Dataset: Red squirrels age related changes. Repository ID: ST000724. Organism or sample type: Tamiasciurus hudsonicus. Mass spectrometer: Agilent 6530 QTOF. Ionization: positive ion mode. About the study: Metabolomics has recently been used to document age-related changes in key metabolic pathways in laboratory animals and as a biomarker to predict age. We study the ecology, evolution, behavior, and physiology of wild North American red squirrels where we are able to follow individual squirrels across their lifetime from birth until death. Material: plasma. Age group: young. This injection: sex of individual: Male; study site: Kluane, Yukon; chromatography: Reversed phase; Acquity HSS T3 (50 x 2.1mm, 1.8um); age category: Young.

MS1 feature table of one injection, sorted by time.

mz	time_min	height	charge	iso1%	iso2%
273.185	21.13	3.6e3	-	-	-
393.261	21.14	5.8e3	1	25	-
359.225	21.14	3.3e3	1	28	-
424.342	21.15	1.6e4	1	27	-
486.232	21.17	6.6e3	1	33	18
337.236	21.17	5.6e3	1	18	-
339.250	21.17	4.2e3	-	-	-
330.264	21.17	4.1e3	-	-	-
508.215	21.17	3.2e3	-	-	-
423.226	21.18	9.1e3	-	-	-
560.337	21.18	3.9e3	1	35	-
558.319	21.19	4.8e3	-	-	-
507.377	21.20	6.9e3	1	37	-
453.368	21.20	3.7e3	-	-	-
580.303	21.20	2.8e3	-	-	-
403.247	21.20	2.6e3	-	-	-
301.216	21.22	1.3e4	1	23	-
333.204	21.23	1.5e4	1	19	-
455.313	21.23	3.2e3	1	33	-
253.216	21.24	7.6e3	1	17	13
387.218	21.24	3.4e3	-	-	-
271.227	21.24	3.2e3	-	-	-
378.261	21.27	1.3e4	1	24	8
193.159	21.27	9.0e3	1	18	-
391.247	21.27	7.5e3	1	31	-
540.367	21.28	7.6e3	1	31	-
562.350	21.28	5.5e3	1	38	-
175.148	21.28	3.0e3	-	-	-
183.174	21.28	8.3e3	-	-	-
357.205	21.29	7.9e3	-	-	-
243.197	21.29	6.2e3	-	-	-
309.207	21.30	1.4e4	1	23	-
269.211	21.30	8.1e3	1	19	-
283.232	21.30	3.1e3	-	-	-
276.197	21.30	2.8e3	-	-	-
366.237	21.33	2.7e3	-	-	-
402.358	21.33	5.4e3	1	30	-
371.326	21.34	7.2e3	-	-	-
349.235	21.35	1.2e4	1	24	-
325.238	21.35	1.1e4	1	20	-
